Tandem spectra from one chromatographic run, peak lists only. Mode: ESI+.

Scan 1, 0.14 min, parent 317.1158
mz,intensity
59.062,22
149.023,999
168.938,27
199.021,30
205.088,135
219.059,27
256.961,25
274.976,69
279.097,31
279.155,75
279.171,42
292.982,40
303.147,205
317.112,168

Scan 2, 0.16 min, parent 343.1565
mz,intensity
59.062,152
163.076,668
205.086,195
252.964,157
274.971,102
279.101,358
279.163,423
289.198,105
289.216,147
292.985,134
301.153,150
302.139,448
302.155,315
303.143,287
303.164,129
307.178,108
307.213,217
317.116,81
317.128,169
317.196,367
324.222,319
324.250,223
337.108,227
337.134,314
337.165,91
337.200,397
337.217,999
337.266,114

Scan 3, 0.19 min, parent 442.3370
mz,intensity
59.052,231
59.062,76
117.090,104
173.118,26
175.131,291
203.124,35
233.178,151
251.191,23
301.145,34
309.134,30
309.166,30
309.201,26
309.237,77
327.294,71
367.271,42
376.327,21
383.338,29
395.094,29
395.261,427
395.300,53
407.260,145
412.251,47
412.290,654
412.400,141
425.277,20
425.308,999
442.340,626

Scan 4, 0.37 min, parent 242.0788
mz,intensity
77.968,150
112.885,272
114.889,609
120.917,125
121.920,251
182.995,999
188.816,547

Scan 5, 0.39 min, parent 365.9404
mz,intensity
136.940,39
138.938,495
185.960,82
201.932,999
202.969,260
204.933,20
204.966,43
218.939,30
220.942,370
258.957,24
262.925,54
283.941,74
284.095,32
284.123,28
284.975,272
299.908,40
302.742,28
302.945,293
303.115,49
303.135,24
365.943,101

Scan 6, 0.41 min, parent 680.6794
mz,intensity
136.940,160
218.942,246
234.918,279
236.916,106
268.832,154
276.900,408
292.877,999
294.880,126
300.945,204
316.921,282
318.917,261
332.894,170
334.893,217
416.901,167
440.911,135
456.879,365
472.862,205
474.855,144
480.928,118
514.873,300
538.722,125
538.882,426
554.857,239
562.927,113
572.826,241
612.841,419
636.860,680
680.682,105

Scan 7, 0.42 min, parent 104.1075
mz,intensity
58.069,259
59.076,43
60.083,556
69.036,11
87.045,25
104.108,999

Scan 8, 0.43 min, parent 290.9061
mz,intensity
96.926,101
114.890,31
116.888,21
136.941,297
138.939,999
236.917,213
237.044,43
237.094,77
237.150,35
290.904,272

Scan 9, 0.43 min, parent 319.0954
mz,intensity
136.941,101
138.938,248
212.975,15
218.944,47
220.905,8
220.941,94
234.921,7
236.918,61
237.105,12
290.911,30
291.097,21
294.875,32
295.015,234
295.097,34
295.130,39
319.097,999

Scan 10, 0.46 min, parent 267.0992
mz,intensity
55.023,20
115.075,15
119.090,15
121.064,30
123.079,46
129.070,16
133.064,32
133.072,48
135.077,16
147.110,33
149.019,34
168.948,18
218.103,41
249.186,87
249.201,22
267.096,999

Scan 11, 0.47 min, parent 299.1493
mz,intensity
69.035,40
107.084,24
129.056,55
130.937,24
135.081,225
136.083,40
147.065,47
157.048,21
165.074,77
267.098,134
267.154,24
277.084,999
277.172,21
282.143,37

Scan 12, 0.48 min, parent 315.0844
mz,intensity
59.063,150
145.099,33
181.080,35
202.973,48
209.117,191
218.941,205
223.083,48
237.112,175
255.122,73
267.099,87
267.147,37
277.083,544
293.181,48
299.102,33
299.118,112
299.145,59
299.181,50
300.947,175
301.091,43
301.104,37
301.140,678
311.093,73
311.129,765
311.166,261
311.197,76
311.214,33
311.246,40
315.087,999

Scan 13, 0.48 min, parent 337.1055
mz,intensity
59.063,47
136.939,50
138.939,33
209.118,87
218.940,84
237.111,55
255.092,22
255.107,39
267.106,31
277.085,292
299.117,117
300.945,112
301.069,27
301.101,18
301.138,254
301.178,30
311.032,28
311.081,20
311.098,58
311.128,396
311.184,89
314.972,19
315.086,557
315.130,96
315.167,52
315.184,90
315.200,33
337.101,999

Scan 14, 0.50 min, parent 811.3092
mz,intensity
425.136,999
453.168,222
469.163,86
811.312,102

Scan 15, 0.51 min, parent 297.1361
mz,intensity
59.062,56
125.068,23
133.064,999
133.099,32
135.082,452
147.063,143
149.022,302
149.129,27
150.027,342
151.029,262
151.070,29
157.145,28
163.076,629
206.087,35
207.092,99
218.945,80
219.177,31
221.156,33
239.131,115
239.174,30
279.122,40
279.233,23
280.169,37
281.079,38
281.134,873
281.168,179
281.212,46
297.138,502

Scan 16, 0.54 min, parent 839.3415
mz,intensity
425.136,347
453.167,999
454.172,37
839.340,198

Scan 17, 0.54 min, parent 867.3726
mz,intensity
451.730,50
453.166,999
454.058,134
454.252,54
454.394,207
454.721,189
454.882,147
455.063,91
867.371,295

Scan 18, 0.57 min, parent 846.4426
mz,intensity
119.086,148
135.081,57
281.139,165
295.118,49
397.202,51
413.896,27
415.212,999
432.238,571
456.173,30
846.443,385

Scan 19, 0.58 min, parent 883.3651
mz,intensity
437.195,999
453.168,376
469.164,75
851.401,219
883.374,69

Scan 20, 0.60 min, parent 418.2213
mz,intensity
116.058,27
117.067,48
119.053,29
119.085,933
120.089,999
121.092,286
122.096,43
129.069,33
133.068,32
135.081,95
136.085,77
137.086,20
147.064,26
171.121,31
187.111,22
199.110,28
263.131,30
284.159,40
395.939,21
397.153,32
397.200,474
397.247,47
401.182,64
414.197,24
414.210,54
418.224,438

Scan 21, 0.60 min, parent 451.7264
mz,intensity
120.091,122
133.071,58
135.077,105
136.081,155
137.085,88
138.089,93
149.070,41
165.033,70
171.114,87
183.034,51
229.005,177
230.001,38
284.151,56
285.144,70
397.201,999
397.306,66
401.212,83
417.890,51
418.197,85
418.226,978
418.283,230
419.228,767
419.261,77
436.040,70
436.167,61
436.186,145
436.247,122
436.271,209

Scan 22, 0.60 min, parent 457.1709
mz,intensity
119.086,113
133.063,11
135.082,25
137.085,22
183.037,13
229.002,29
265.102,16
283.129,27
284.159,32
285.149,11
354.077,21
397.161,29
397.205,168
401.206,34
418.223,229
418.255,29
418.277,23
419.220,196
434.420,13
436.141,10
436.162,18
436.178,37
436.218,13
436.249,48
437.182,10
440.211,87
451.152,14
457.174,999

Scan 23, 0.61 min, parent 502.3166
mz,intensity
88.114,639
457.176,30
460.270,20
473.265,537
488.300,97
502.317,999

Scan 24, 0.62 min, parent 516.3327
mz,intensity
102.129,293
415.212,26
473.262,306
488.297,47
502.317,999
516.330,252

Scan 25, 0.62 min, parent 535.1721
mz,intensity
415.214,26
437.189,47
453.168,999
473.264,196
488.300,38
502.317,750
516.331,296
535.174,101

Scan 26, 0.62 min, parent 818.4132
mz,intensity
119.086,98
135.080,29
281.139,49
387.186,220
404.209,124
415.212,734
432.239,468
453.167,999
473.265,38
502.315,179
516.334,65
551.141,52
551.320,104
818.416,226

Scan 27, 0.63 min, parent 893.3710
mz,intensity
119.085,32
135.082,21
267.125,21
281.139,68
331.131,26
387.184,356
404.211,103
415.211,999
432.240,470
453.167,840
454.166,30
478.164,22
479.164,247
502.320,112
516.334,50
535.173,30
551.137,33
551.323,47
818.420,265
893.373,136

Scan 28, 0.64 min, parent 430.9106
mz,intensity
119.086,45
129.055,29
133.065,999
135.080,30
149.060,806
151.078,52
279.122,83
297.132,265
315.122,150
332.152,65
353.079,293
353.125,21
353.164,22
353.196,31
414.193,40

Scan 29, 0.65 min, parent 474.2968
mz,intensity
59.063,190
60.066,23
119.086,61
415.209,79
453.168,999

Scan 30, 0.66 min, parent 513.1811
mz,intensity
251.057,26
379.107,32
415.210,90
453.164,421
471.169,93
474.271,999
513.177,668

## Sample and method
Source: Mus musculus
Time: 1 year old
Material: retinal tissue
Genotype: wild type
Title: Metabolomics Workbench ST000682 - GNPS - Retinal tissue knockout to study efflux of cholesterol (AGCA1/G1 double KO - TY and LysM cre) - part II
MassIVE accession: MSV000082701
